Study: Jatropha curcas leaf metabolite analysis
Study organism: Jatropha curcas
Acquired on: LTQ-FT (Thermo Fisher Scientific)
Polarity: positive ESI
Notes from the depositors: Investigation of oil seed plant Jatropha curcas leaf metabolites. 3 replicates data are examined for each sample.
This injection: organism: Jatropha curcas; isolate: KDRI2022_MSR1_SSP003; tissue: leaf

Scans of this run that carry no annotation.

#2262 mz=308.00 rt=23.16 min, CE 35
280.04 | 100
244.07 | 91
265.97 | 50
202.00 | 28
245.07 | 13
209.16 | 10
174.97 | 9
208.07 | 8
180.08 | 3

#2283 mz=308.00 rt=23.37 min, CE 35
280.02 | 100
244.05 | 94
265.92 | 53
201.97 | 29
245.06 | 13
209.20 | 9
174.93 | 9
208.08 | 9
180.07 | 4
237.94 | 3

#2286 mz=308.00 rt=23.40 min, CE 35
280.04 | 100
244.04 | 91
265.96 | 52
202.01 | 30
245.12 | 12
209.07 | 9
175.00 | 9
208.06 | 8
238.01 | 3

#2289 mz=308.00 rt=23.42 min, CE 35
280.01 | 100
244.07 | 87
265.97 | 56
202.10 | 28
245.07 | 12
209.14 | 9
174.98 | 8
208.06 | 7
180.15 | 3

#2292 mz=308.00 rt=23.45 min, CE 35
279.99 | 100
244.06 | 93
265.91 | 57
201.99 | 32
245.12 | 13
209.18 | 10
208.12 | 9
175.02 | 8
180.16 | 3
216.03 | 3

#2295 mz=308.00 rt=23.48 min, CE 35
280.00 | 100
244.06 | 87
265.94 | 50
202.07 | 27
245.16 | 13
174.97 | 10
209.10 | 9
208.08 | 8
180.10 | 3

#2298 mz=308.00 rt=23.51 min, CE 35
279.98 | 100
244.06 | 89
265.95 | 55
201.98 | 29
245.14 | 14
174.94 | 10
209.07 | 9
208.08 | 8
180.11 | 4

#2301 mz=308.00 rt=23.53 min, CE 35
280.02 | 100
244.07 | 91
265.95 | 53
202.00 | 29
245.08 | 13
209.10 | 9
175.01 | 9
208.09 | 8
180.08 | 3

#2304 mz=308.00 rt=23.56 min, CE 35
279.99 | 100
244.03 | 88
265.97 | 57
202.01 | 30
245.09 | 12
209.12 | 8
208.13 | 8
175.10 | 8
180.00 | 4

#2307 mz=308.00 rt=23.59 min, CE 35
279.99 | 100
244.06 | 90
265.94 | 54
201.98 | 29
245.08 | 13
209.11 | 9
175.01 | 8
208.08 | 7
238.05 | 3

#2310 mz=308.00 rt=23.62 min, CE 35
280.00 | 100
244.06 | 87
265.95 | 54
202.05 | 29
245.06 | 13
209.17 | 8
175.04 | 8
208.11 | 7

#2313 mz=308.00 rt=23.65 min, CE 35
280.01 | 100
244.08 | 93
265.96 | 54
201.99 | 31
245.07 | 13
209.10 | 9
175.11 | 8
208.10 | 7
180.20 | 3
237.99 | 3

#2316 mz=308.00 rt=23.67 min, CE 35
280.01 | 100
244.05 | 86
265.94 | 52
202.07 | 29
245.08 | 12
209.10 | 9
175.07 | 9
208.10 | 7
238.04 | 3

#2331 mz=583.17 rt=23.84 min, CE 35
565.07 | 100
547.12 | 71
529.16 | 12
445.08 | 6
511.17 | 5
463.12 | 4
457.11 | 3

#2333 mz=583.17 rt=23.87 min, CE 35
565.10 | 100
547.11 | 64
529.19 | 11
445.11 | 8
463.01 | 4
511.27 | 3

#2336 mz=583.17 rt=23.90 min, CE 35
565.08 | 100
547.12 | 72
529.13 | 10
445.11 | 7
511.18 | 5
463.10 | 4
457.13 | 3

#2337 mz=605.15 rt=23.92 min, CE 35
587.17 | 100
569.14 | 32
443.17 | 16
425.14 | 13
485.17 | 7
515.22 | 6
551.12 | 6
545.21 | 5
527.13 | 3

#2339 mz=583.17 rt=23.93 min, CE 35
565.10 | 100
547.14 | 71
529.18 | 13
445.15 | 7
511.12 | 5
462.98 | 5
475.01 | 4

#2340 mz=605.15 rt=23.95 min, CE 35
587.24 | 100
569.16 | 33
443.17 | 17
425.17 | 13
485.18 | 7
551.14 | 6
515.16 | 6
545.14 | 5
527.15 | 3
497.11 | 3

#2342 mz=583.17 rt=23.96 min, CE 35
565.11 | 100
547.08 | 73
529.05 | 12
445.10 | 6
511.05 | 5
463.08 | 4
475.09 | 3

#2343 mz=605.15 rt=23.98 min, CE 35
587.18 | 100
569.12 | 32
443.13 | 16
425.17 | 13
485.13 | 7
515.21 | 6
551.13 | 6
545.22 | 5
527.23 | 3

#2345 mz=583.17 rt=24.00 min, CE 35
565.19 | 100
547.10 | 67
529.06 | 11
445.16 | 7
511.19 | 4
475.10 | 4
462.93 | 4

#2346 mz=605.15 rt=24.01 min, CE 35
587.14 | 100
569.14 | 34
443.17 | 17
425.22 | 12
485.11 | 7
515.24 | 6
551.11 | 6
545.12 | 5
527.18 | 3

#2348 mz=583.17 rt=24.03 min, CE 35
565.10 | 100
547.10 | 74
529.16 | 11
445.07 | 7
463.00 | 4
511.11 | 4

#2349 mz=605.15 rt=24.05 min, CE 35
587.16 | 100
569.15 | 31
443.16 | 16
425.15 | 13
551.13 | 6
515.21 | 6
485.21 | 6
545.20 | 5

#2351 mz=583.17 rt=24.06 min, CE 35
565.07 | 100
547.15 | 73
529.11 | 12
445.05 | 7
511.18 | 5

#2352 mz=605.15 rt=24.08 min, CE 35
587.17 | 100
569.20 | 33
443.14 | 17
425.15 | 12
551.19 | 6
485.15 | 6
515.17 | 6
545.21 | 5
527.13 | 3

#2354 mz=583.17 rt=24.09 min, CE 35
565.09 | 100
547.07 | 71
529.14 | 12
445.10 | 6
511.14 | 4
475.05 | 3
463.02 | 3

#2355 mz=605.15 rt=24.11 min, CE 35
587.18 | 100
569.13 | 32
443.17 | 17
425.24 | 13
485.18 | 7
551.19 | 6
515.16 | 6
545.13 | 5
527.16 | 3

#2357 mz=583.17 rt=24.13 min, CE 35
565.10 | 100
547.07 | 71
529.15 | 12
511.14 | 6
445.09 | 6
475.02 | 4
462.99 | 4

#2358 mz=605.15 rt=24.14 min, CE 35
587.15 | 100
569.13 | 31
443.14 | 16
425.19 | 12
551.17 | 7
515.22 | 6
485.21 | 6
545.16 | 4

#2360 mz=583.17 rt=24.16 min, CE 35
565.10 | 100
547.14 | 72
529.15 | 14
445.13 | 7
463.04 | 6
511.08 | 5
475.17 | 3

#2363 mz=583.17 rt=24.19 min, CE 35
565.16 | 100
547.08 | 71
529.16 | 11
445.03 | 5
511.16 | 4
457.12 | 3

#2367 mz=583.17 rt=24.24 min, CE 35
565.07 | 100
547.09 | 74
529.15 | 13
445.03 | 5
462.99 | 4
511.02 | 4
475.13 | 4
499.10 | 3

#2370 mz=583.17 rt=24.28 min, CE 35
565.19 | 100
547.07 | 66
463.15 | 9
529.16 | 7
445.18 | 7
511.11 | 5
379.31 | 4
492.34 | 3

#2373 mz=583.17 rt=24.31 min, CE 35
565.16 | 100
547.06 | 70
529.12 | 12
396.31 | 5
379.29 | 4
445.21 | 4
475.16 | 4
499.21 | 4
403.10 | 4
457.06 | 4
511.24 | 4
560.37 | 3

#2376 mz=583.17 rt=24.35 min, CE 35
565.05 | 100
547.18 | 71
529.14 | 20
463.05 | 6
379.25 | 6
445.14 | 5
492.38 | 5
511.06 | 4
396.35 | 4
475.15 | 4

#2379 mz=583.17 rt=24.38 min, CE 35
565.09 | 100
547.09 | 80
529.08 | 24
444.94 | 13
560.63 | 8
379.14 | 8
463.14 | 7
492.29 | 6
481.19 | 4
549.40 | 4
511.10 | 4
522.63 | 4
427.24 | 4
362.24 | 4
396.09 | 3
493.12 | 3
411.16 | 3

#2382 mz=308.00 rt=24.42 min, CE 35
280.00 | 100
244.06 | 90
265.94 | 56
202.08 | 29
245.12 | 13
175.06 | 9
209.20 | 8
208.12 | 8
180.11 | 3

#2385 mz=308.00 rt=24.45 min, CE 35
280.04 | 100
244.04 | 89
265.95 | 52
202.01 | 28
245.13 | 11
209.10 | 10
208.09 | 8
175.07 | 8
237.98 | 4
180.15 | 3

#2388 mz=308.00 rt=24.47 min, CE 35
279.99 | 100
244.05 | 90
265.94 | 54
202.00 | 31
245.11 | 13
209.18 | 10
175.04 | 9
208.14 | 9
237.99 | 4
180.06 | 3

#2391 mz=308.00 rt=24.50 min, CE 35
280.02 | 100
244.04 | 86
265.94 | 53
201.98 | 29
245.06 | 12
209.14 | 8
175.08 | 8
208.08 | 7
180.13 | 4

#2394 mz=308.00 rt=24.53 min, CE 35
280.03 | 100
244.06 | 87
265.95 | 53
202.01 | 28
245.12 | 13
175.09 | 9
209.08 | 9
208.10 | 7
180.09 | 4

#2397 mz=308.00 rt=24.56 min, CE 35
280.00 | 100
244.06 | 85
265.96 | 52
202.07 | 28
245.08 | 12
209.14 | 9
208.08 | 8
175.07 | 8
238.05 | 3

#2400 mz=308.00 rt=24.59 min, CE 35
280.03 | 100
244.05 | 88
265.94 | 52
201.98 | 27
245.05 | 12
175.00 | 9
209.07 | 9
208.07 | 7
180.16 | 3

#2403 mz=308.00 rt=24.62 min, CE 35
280.00 | 100
244.06 | 87
266.00 | 54
202.00 | 29
245.06 | 12
209.18 | 10
174.98 | 9
208.10 | 8
238.01 | 4
180.14 | 3

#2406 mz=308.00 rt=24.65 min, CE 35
280.01 | 100
244.05 | 86
265.94 | 50
201.99 | 27
245.08 | 12
209.17 | 9
174.98 | 9
208.10 | 8
180.04 | 3

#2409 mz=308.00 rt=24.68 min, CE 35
279.99 | 100
244.04 | 89
265.93 | 55
201.98 | 27
245.13 | 12
208.08 | 8
175.06 | 8
209.11 | 7
238.06 | 4
180.08 | 3

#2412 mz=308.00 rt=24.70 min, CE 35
280.00 | 100
244.03 | 93
265.93 | 57
201.97 | 31
245.07 | 11
209.10 | 9
174.99 | 9
208.08 | 7
237.99 | 3
180.11 | 3

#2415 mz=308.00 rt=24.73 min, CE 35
280.00 | 100
244.06 | 89
265.93 | 52
202.00 | 27
245.15 | 12
175.08 | 10
209.11 | 9
208.08 | 7
180.02 | 4
238.03 | 3

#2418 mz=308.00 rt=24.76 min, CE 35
280.02 | 100
244.03 | 88
265.94 | 58
201.98 | 28
245.11 | 12
209.15 | 10
175.00 | 9
208.09 | 8
180.04 | 3

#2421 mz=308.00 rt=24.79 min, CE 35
280.05 | 100
244.07 | 89
265.94 | 57
201.99 | 28
245.07 | 12
209.10 | 10
175.04 | 9
208.06 | 7
237.95 | 4

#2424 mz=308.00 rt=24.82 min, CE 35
280.01 | 100
244.05 | 87
265.95 | 54
202.06 | 28
245.12 | 12
209.09 | 9
174.97 | 9
208.09 | 8
180.09 | 3

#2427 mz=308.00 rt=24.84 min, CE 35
279.99 | 100
244.02 | 89
265.97 | 55
201.99 | 30
245.11 | 12
209.09 | 9
175.10 | 9
208.07 | 8
180.07 | 4

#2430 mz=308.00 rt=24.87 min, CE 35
280.01 | 100
244.07 | 89
265.93 | 57
201.98 | 27
245.08 | 13
209.13 | 8
175.03 | 8
208.08 | 8
180.07 | 3

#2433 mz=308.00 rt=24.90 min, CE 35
279.97 | 100
244.04 | 87
265.96 | 54
202.02 | 30
245.14 | 11
209.16 | 9
175.11 | 8
208.07 | 8
180.10 | 3

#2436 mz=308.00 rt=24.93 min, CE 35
280.00 | 100
244.07 | 91
265.94 | 53
202.05 | 27
245.12 | 13
175.03 | 9
209.14 | 9
208.08 | 9
180.18 | 3

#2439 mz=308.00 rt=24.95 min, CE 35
280.03 | 100
244.05 | 87
265.99 | 51
201.99 | 27
245.07 | 13
209.18 | 10
175.01 | 8
208.08 | 7
180.03 | 3
238.02 | 3

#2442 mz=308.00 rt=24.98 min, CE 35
280.02 | 100
244.05 | 91
266.03 | 54
202.08 | 29
245.04 | 12
174.98 | 9
209.09 | 8
208.09 | 8
238.00 | 3
180.07 | 3

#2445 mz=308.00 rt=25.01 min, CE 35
279.98 | 100
244.04 | 87
265.96 | 51
202.00 | 28
245.14 | 10
209.10 | 8
208.10 | 8
175.02 | 8
180.06 | 3

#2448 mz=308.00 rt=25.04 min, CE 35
279.99 | 100
244.06 | 90
265.94 | 53
202.04 | 30
245.07 | 13
175.04 | 9
209.11 | 9
208.10 | 8
180.10 | 4
237.97 | 3

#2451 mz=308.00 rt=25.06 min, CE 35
280.02 | 100
244.06 | 88
265.95 | 56
201.99 | 27
245.09 | 12
209.10 | 9
175.00 | 8
208.08 | 7
180.16 | 4

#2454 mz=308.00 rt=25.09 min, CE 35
279.97 | 100
244.06 | 86
265.95 | 52
202.00 | 30
245.13 | 13
174.98 | 10
209.16 | 8
208.09 | 7
180.01 | 4
